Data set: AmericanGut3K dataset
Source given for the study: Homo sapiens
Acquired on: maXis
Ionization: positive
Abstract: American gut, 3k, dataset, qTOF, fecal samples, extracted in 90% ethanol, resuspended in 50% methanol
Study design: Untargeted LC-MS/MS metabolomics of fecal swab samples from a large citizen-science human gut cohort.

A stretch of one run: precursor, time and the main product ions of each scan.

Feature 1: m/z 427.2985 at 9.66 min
m/z  norm. int.
90.976  0.12
115.075  0.06
133.106  0.05
143.084  0.04
190.892  0.05
199.054  0.07
203.106  0.04
203.127  0.04
205.125  0.05
215.104  0.06
258.833  0.07
286.976  0.04
295.192  0.07
340.985  0.04
357.750  0.06
361.015  0.04
367.837  0.04
383.216  0.10
394.216  0.04
395.992  0.03
397.251  0.05
399.166  0.05
408.353  0.05
409.044  0.07
425.213  0.04
425.294  0.10
427.301  1.00

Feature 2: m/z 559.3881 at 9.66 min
m/z  norm. int.
87.046  0.09
88.046  0.05
107.965  0.05
135.010  0.05
158.962  0.03
167.074  0.05
203.132  0.04
226.944  0.04
228.025  0.03
233.907  0.05
261.175  0.06
342.233  0.05
342.738  0.05
342.771  0.06
369.220  0.03
400.903  0.04
411.286  0.03
412.270  0.04
421.224  0.07
457.197  0.03
475.281  0.05
485.425  0.03
515.321  0.17
516.517  0.04
556.336  0.03
556.387  0.10
556.876  0.06
557.364  0.09
559.381  1.00

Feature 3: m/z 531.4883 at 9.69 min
m/z  norm. int.
96.919  0.04
121.101  0.05
133.083  0.04
186.886  0.05
190.902  0.05
191.904  0.04
192.914  0.07
197.085  0.07
198.863  0.05
214.992  0.06
283.828  0.05
293.925  0.05
298.783  0.04
301.165  0.03
328.057  0.07
388.750  0.03
413.268  0.04
438.285  0.08
446.709  0.06
490.780  0.03
529.217  0.05
529.325  0.11
529.354  0.07
529.408  0.13
531.489  1.00

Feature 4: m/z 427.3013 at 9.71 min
m/z  norm. int.
90.976  0.03
101.070  0.03
111.133  0.06
159.004  0.04
177.108  0.04
199.093  0.05
258.886  0.02
327.281  0.03
361.012  0.03
381.256  0.03
424.240  0.04
424.456  0.04
425.341  0.03
427.306  1.00

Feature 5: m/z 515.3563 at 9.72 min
m/z  norm. int.
174.118  0.04
179.012  0.08
219.139  0.06
229.137  0.06
233.076  0.04
256.246  0.05
257.228  0.03
258.184  0.04
263.107  0.07
274.270  0.05
283.257  0.05
284.277  0.05
290.830  0.05
328.778  0.06
334.889  0.03
346.281  0.04
347.179  0.05
348.848  0.07
469.317  0.06
470.325  0.03
473.263  0.04
487.027  0.04
512.497  0.03
513.185  0.08
513.420  0.04
515.356  1.00

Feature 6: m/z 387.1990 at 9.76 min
m/z  norm. int.
95.088  0.07
126.101  0.06
159.121  0.05
167.056  0.06
173.086  0.04
200.065  0.04
211.058  0.05
213.007  0.07
214.992  0.04
223.071  0.04
304.978  0.08
311.223  0.06
339.345  0.06
340.344  0.05
341.187  0.09
342.194  0.07
343.189  0.05
384.400  0.05
385.161  0.04
385.203  0.04
385.255  0.70
385.290  0.26
387.197  1.00

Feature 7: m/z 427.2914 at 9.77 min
m/z  norm. int.
80.948  0.51
90.978  1.00
125.097  0.29
127.036  0.30
135.113  0.26
190.903  0.77
191.113  0.38
227.087  0.29
256.821  0.22
259.134  0.18
260.859  0.21
305.001  0.28
305.083  0.29
355.073  0.38
362.016  0.47
382.327  0.21
425.294  0.22
425.314  0.33

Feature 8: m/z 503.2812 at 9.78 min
m/z  norm. int.
102.126  0.05
121.032  0.05
123.035  0.04
140.068  0.05
143.826  0.03
199.073  0.04
242.841  0.03
252.866  0.03
287.148  0.04
301.969  0.03
344.966  0.04
357.267  0.05
366.974  0.04
415.215  0.03
437.201  0.09
438.186  0.03
457.264  0.09
458.278  0.03
482.325  0.03
493.386  0.04
496.284  0.03
500.107  0.04
500.333  0.03
500.371  0.07
501.331  0.05
501.378  0.15
503.279  1.00

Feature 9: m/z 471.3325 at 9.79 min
m/z  norm. int.
80.943  0.03
90.977  0.03
115.079  0.04
117.082  0.04
121.014  0.04
138.905  0.03
140.064  0.04
144.092  0.03
205.102  0.05
261.147  0.04
273.148  0.04
273.240  0.04
354.041  0.04
361.323  0.05
363.071  0.05
363.262  0.05
428.905  0.03
469.249  0.03
469.384  0.07
471.330  1.00

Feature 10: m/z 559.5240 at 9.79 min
m/z  norm. int.
87.045  1.00
145.083  0.34
155.088  0.55
184.071  0.39
190.913  0.57
193.192  0.30
202.126  0.42
203.128  0.31
206.140  0.45
211.096  0.39
216.164  0.34
224.130  0.37
224.164  0.27
264.988  0.46
345.429  0.43
360.259  0.45
371.105  0.25
375.163  0.58
391.091  0.24
411.286  0.31
420.195  0.36
421.230  0.30
421.319  0.25
439.105  0.31
457.279  0.31
458.268  0.39
473.275  0.48
489.138  0.39
515.323  0.75
542.387  0.36
545.335  0.31
556.363  0.43
556.408  0.60
557.171  0.48
557.371  0.31

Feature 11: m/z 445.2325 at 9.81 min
m/z  norm. int.
107.965  0.12
137.134  0.15
140.042  0.16
199.076  0.17
216.927  0.16
251.988  0.09
274.040  0.15
274.933  0.13
279.084  0.10
288.234  0.12
298.112  0.10
299.154  0.38
300.123  0.10
305.100  0.11
311.189  0.08
330.122  0.19
341.209  0.11
342.186  0.17
349.197  0.11
353.227  0.13
378.164  0.10
379.678  0.13
399.250  1.00
399.914  0.11
400.255  0.23
420.000  0.11
429.083  0.09
440.847  0.12
443.305  0.32
443.334  0.63

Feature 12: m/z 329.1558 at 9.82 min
m/z  norm. int.
155.112  0.09
158.963  0.09
162.908  0.07
166.100  0.06
184.979  0.06
283.152  0.13
300.825  0.04
301.150  0.11
311.181  0.11
327.385  0.04
329.158  1.00

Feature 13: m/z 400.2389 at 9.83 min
m/z  norm. int.
83.087  0.05
101.096  0.38
107.089  0.07
133.971  0.04
143.023  0.07
164.044  0.04
187.068  0.04
190.906  0.12
191.902  0.06
199.075  0.56
200.081  0.04
217.083  0.05
231.065  0.05
231.974  0.06
233.042  0.04
234.975  0.04
235.035  0.05
243.101  0.13
248.983  0.08
267.184  0.04
275.984  0.06
284.809  0.07
299.124  0.04
299.162  1.00
300.165  0.14
335.145  0.06
343.231  0.05
345.165  0.04
353.226  0.04
383.196  0.06
384.033  0.04
398.206  0.05
398.332  0.09
398.429  0.06

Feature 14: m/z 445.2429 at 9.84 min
m/z  norm. int.
89.057  0.04
107.968  0.05
135.083  0.04
143.006  0.04
145.054  0.05
153.009  0.04
177.163  0.03
184.889  0.03
200.060  0.06
215.097  0.03
241.112  0.03
250.147  0.03
299.169  0.06
300.168  0.04
336.288  0.03
341.171  0.04
371.218  0.05
381.937  0.04
397.266  0.03
399.244  0.30
400.171  0.02
400.232  0.04
400.847  0.03
401.237  0.03
405.195  0.05
417.245  0.04
443.205  0.03
443.242  0.02
443.302  0.09
443.334  0.16
445.242  1.00

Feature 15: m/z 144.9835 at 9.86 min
m/z  norm. int.
121.966  1.00
131.963  0.24
144.982  0.42

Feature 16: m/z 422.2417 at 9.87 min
m/z  norm. int.
106.972  0.06
146.983  0.47
151.099  0.04
164.995  0.04
195.125  0.09
203.041  0.08
221.055  0.34
321.143  1.00
321.245  0.05
322.148  0.15
377.326  0.07
392.015  0.04
396.826  0.04
420.507  0.05

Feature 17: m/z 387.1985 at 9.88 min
m/z  norm. int.
80.950  0.05
136.050  0.03
158.960  0.05
165.094  0.08
216.145  0.06
247.073  0.06
265.145  0.05
271.113  0.04
273.146  0.04
287.150  0.05
297.079  0.03
313.160  0.05
339.339  0.06
340.040  0.05
341.198  0.14
351.196  0.04
367.241  0.08
375.250  0.04
385.255  0.45
385.289  0.11
387.198  1.00

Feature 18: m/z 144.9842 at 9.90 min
m/z  norm. int.
86.019  0.04
121.967  1.00
123.968  0.06
131.964  0.10
144.981  0.54

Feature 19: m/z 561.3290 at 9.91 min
m/z  norm. int.
87.045  0.06
90.979  0.06
140.042  0.07
142.999  0.06
154.061  0.07
158.961  0.06
184.064  0.05
199.149  0.04
271.117  0.07
282.280  0.05
285.944  0.05
309.200  0.06
310.309  0.16
314.946  0.05
327.338  0.07
329.169  0.04
376.438  0.04
394.977  0.05
401.220  0.04
437.279  0.06
443.308  0.04
444.927  0.05
458.280  0.09
466.918  0.05
467.310  0.05
473.241  0.05
503.281  0.05
515.318  0.18
523.003  0.05
543.984  0.05
545.867  0.06
558.323  0.05
558.441  0.09
559.385  0.81
559.516  0.40
561.323  1.00

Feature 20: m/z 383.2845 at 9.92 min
m/z  norm. int.
87.044  0.67
156.092  0.69
184.127  0.77
195.133  1.00
197.117  0.87
223.083  0.59
223.101  0.54
252.231  0.95
296.118  0.56
311.147  0.74
323.154  0.54
326.109  0.92
338.343  0.85
339.345  0.95
347.147  0.54
381.322  0.64

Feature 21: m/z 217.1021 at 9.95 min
m/z  norm. int.
80.947  0.13
117.063  0.08
159.093  0.05
217.104  1.00

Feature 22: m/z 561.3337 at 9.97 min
m/z  norm. int.
87.044  0.06
88.057  0.05
135.004  0.05
135.097  0.06
140.969  0.04
172.986  0.06
188.985  0.04
226.950  0.04
233.066  0.06
278.035  0.08
281.299  0.07
282.281  0.09
305.285  0.05
306.279  0.06
310.317  0.09
321.140  0.09
356.922  0.04
358.962  0.06
401.270  0.05
409.021  0.04
421.234  0.05
432.974  0.04
436.981  0.06
503.237  0.05
515.322  0.08
521.012  0.04
537.885  0.04
558.978  0.04
559.146  0.04
559.384  1.00
559.438  0.10
559.519  0.57

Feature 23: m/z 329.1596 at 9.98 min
m/z  norm. int.
91.068  0.08
93.033  0.08
158.965  0.12
162.997  0.18
230.142  0.06
235.898  0.07
283.152  0.26
284.807  0.05
310.313  0.05
327.148  0.07
327.209  0.10
327.392  0.14
329.158  1.00

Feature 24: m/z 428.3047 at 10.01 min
m/z  norm. int.
90.976  0.49
119.085  0.18
133.990  0.15
204.985  0.13
234.182  0.20
259.169  0.17
277.179  0.18
291.034  0.13
298.976  0.11
301.002  0.15
314.063  0.19
364.096  0.11
370.995  0.13
388.240  0.15
392.050  0.14
397.092  0.13
400.206  0.14
428.308  1.00

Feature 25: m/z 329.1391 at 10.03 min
m/z  norm. int.
90.975  0.53
158.965  1.00
181.917  0.56
188.142  0.53
207.126  0.74
252.095  0.81
262.923  0.47
265.173  0.49
269.002  0.47
273.154  0.86
277.135  0.63
281.924  0.65
282.288  0.74
283.168  0.47
284.170  0.53
287.301  0.49
289.087  0.49
311.203  0.40
312.328  0.51
313.106  0.47
327.207  0.58
327.387  0.74

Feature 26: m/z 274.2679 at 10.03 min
m/z  norm. int.
106.086  1.00
132.985  0.52
135.001  0.38
160.073  0.44
216.096  0.58
229.148  0.42
256.249  0.35

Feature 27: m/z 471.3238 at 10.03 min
m/z  norm. int.
80.949  0.06
82.946  0.13
90.977  0.05
104.970  0.06
180.878  0.04
235.913  0.06
236.995  0.05
283.891  0.06
290.972  0.05
295.162  0.05
335.967  0.03
339.258  0.06
343.221  0.05
364.303  0.05
419.245  0.07
421.982  0.04
427.164  0.05
428.304  0.04
429.025  0.04
468.252  0.04
468.357  0.04
471.330  1.00

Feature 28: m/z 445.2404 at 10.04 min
m/z  norm. int.
80.948  0.03
81.033  0.04
107.968  0.03
190.895  0.02
199.077  0.06
216.926  0.05
229.062  0.02
251.054  0.03
261.040  0.03
286.999  0.03
299.168  0.07
306.977  0.03
342.760  0.02
382.987  0.02
385.244  0.02
387.190  0.03
388.194  0.02
399.246  0.28
400.256  0.03
405.030  0.03
426.984  0.03
440.472  0.02
442.344  0.02
442.989  0.03
443.171  0.03
443.292  0.13
443.340  0.12
445.243  1.00

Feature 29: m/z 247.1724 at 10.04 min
m/z  norm. int.
80.949  0.04
83.062  0.03
107.066  0.03
124.087  1.00
125.091  0.13
148.086  0.05
165.116  0.06
189.110  0.06
206.142  0.09

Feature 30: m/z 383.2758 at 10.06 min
m/z  norm. int.
166.093  0.07
195.124  0.06
228.966  0.04
238.975  0.06
267.118  0.08
314.984  0.05
345.169  0.05
364.259  0.04
366.998  0.06
381.129  0.06
381.179  0.05
381.260  0.09
383.273  1.00

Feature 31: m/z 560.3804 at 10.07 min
m/z  norm. int.
80.949  0.12
114.065  0.12
127.038  0.11
135.003  0.11
182.014  0.14
200.861  0.15
226.954  0.35
322.935  0.12
326.664  0.14
326.866  0.11
335.076  0.14
335.177  0.11
335.211  0.11
357.317  0.11
358.943  0.11
360.311  0.15
390.241  0.12
414.945  0.10
421.235  0.12
437.198  0.17
457.272  0.17
469.318  0.34
470.331  0.12
514.769  0.11
515.324  0.33
516.975  0.12
519.269  0.11
536.866  0.18
542.999  0.15
544.325  0.11
556.157  0.16
556.464  0.16
557.420  0.30
558.287  0.12
558.381  0.14
560.387  1.00

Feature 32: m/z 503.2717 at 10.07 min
m/z  norm. int.
101.072  0.19
102.072  0.23
107.966  0.17
135.104  0.35
160.073  0.19
162.910  0.23
182.893  0.14
231.935  0.20
317.827  0.23
333.128  0.18
336.348  0.26
353.233  0.43
400.224  0.21
401.256  0.15
427.243  0.27
437.176  0.24
438.193  0.16
457.272  1.00
457.684  0.20
458.292  0.34
461.016  0.35
462.989  0.16
500.774  0.15
500.921  0.29
501.299  0.50
501.333  0.75
501.372  0.48

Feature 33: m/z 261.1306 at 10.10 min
m/z  norm. int.
151.123  0.06
175.119  0.09
205.119  0.05
218.165  0.04
235.087  0.09
245.146  0.06
261.131  1.00

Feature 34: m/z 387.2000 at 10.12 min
m/z  norm. int.
91.055  0.05
176.133  0.06
183.035  0.03
198.091  0.03
219.059  0.05
283.138  0.04
283.268  0.03
329.156  0.09
331.214  0.04
339.351  0.04
341.203  0.07
342.194  0.07
347.041  0.05
385.254  0.20
385.292  0.11
387.198  1.00

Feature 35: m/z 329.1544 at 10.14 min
m/z  norm. int.
90.976  0.15
103.011  0.05
133.092  0.07
158.942  0.05
158.963  0.10
190.901  0.04
190.966  0.04
213.139  0.03
225.108  0.04
229.081  0.04
236.991  0.04
237.146  0.05
261.891  0.04
282.898  0.04
284.146  0.03
285.820  0.03
327.170  0.06
327.216  0.10
327.257  0.06
327.381  0.05
329.156  1.00

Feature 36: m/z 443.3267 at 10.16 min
m/z  norm. int.
80.950  0.09
107.967  0.21
147.998  0.09
151.024  0.15
167.072  0.11
190.891  0.09
199.069  0.14
203.035  0.08
205.040  0.09
205.190  0.13
206.896  0.10
216.931  0.19
248.968  0.11
262.963  0.15
275.088  0.12
296.123  0.10
299.194  0.14
300.165  0.13
360.992  0.07
372.963  0.11
389.167  0.09
399.244  1.00
400.241  0.11
401.241  0.09
402.981  0.09
409.089  0.09
441.292  0.08
443.333  0.41

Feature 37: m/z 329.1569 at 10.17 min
m/z  norm. int.
80.951  0.11
82.941  0.03
90.977  0.15
158.967  0.17
159.967  0.05
160.969  0.05
162.913  0.07
179.811  0.06
190.019  0.03
196.979  0.06
207.119  0.03
230.140  0.05
230.188  0.04
260.091  0.03
283.153  0.06
284.151  0.05
286.978  0.05
314.082  0.05
327.179  0.04
327.287  0.03
327.384  0.10
329.157  1.00

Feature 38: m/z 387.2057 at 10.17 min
m/z  norm. int.
80.948  0.19
82.946  0.22
87.045  0.21
168.077  0.13
189.015  0.21
207.102  0.20
217.087  0.19
236.987  0.14
261.135  0.22
304.979  0.13
317.251  0.30
324.974  0.13
339.332  0.13
341.194  0.52
341.893  0.11
385.194  0.16
385.255  1.00
385.290  0.60

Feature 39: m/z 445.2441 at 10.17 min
m/z  norm. int.
90.977  0.03
110.032  0.05
197.112  0.04
216.913  0.03
238.950  0.04
243.944  0.04
252.958  0.04
283.151  0.03
293.975  0.03
299.163  0.08
306.997  0.04
332.868  0.05
341.188  0.04
371.232  0.10
376.888  0.04
377.227  0.03
380.008  0.04
385.167  0.03
388.139  0.03
399.250  0.24
400.235  0.06
426.328  0.04
443.328  0.21
445.242  1.00

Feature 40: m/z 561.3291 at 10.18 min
m/z  norm. int.
80.948  0.05
87.041  0.07
90.967  0.05
106.963  0.06
165.109  0.04
169.071  0.04
203.030  0.05
209.917  0.04
226.951  0.20
232.844  0.05
250.113  0.04
257.044  0.05
262.162  0.06
282.285  0.17
304.980  0.04
310.095  0.05
326.219  0.05
329.046  0.07
337.227  0.03
346.993  0.04
354.978  0.04
361.171  0.05
427.018  0.04
457.286  0.08
513.340  0.03
515.319  0.18
516.324  0.08
523.837  0.05
536.370  0.05
552.719  0.03
553.169  0.04
558.190  0.07
559.233  0.05
559.381  1.00
559.515  0.42
559.592  0.04
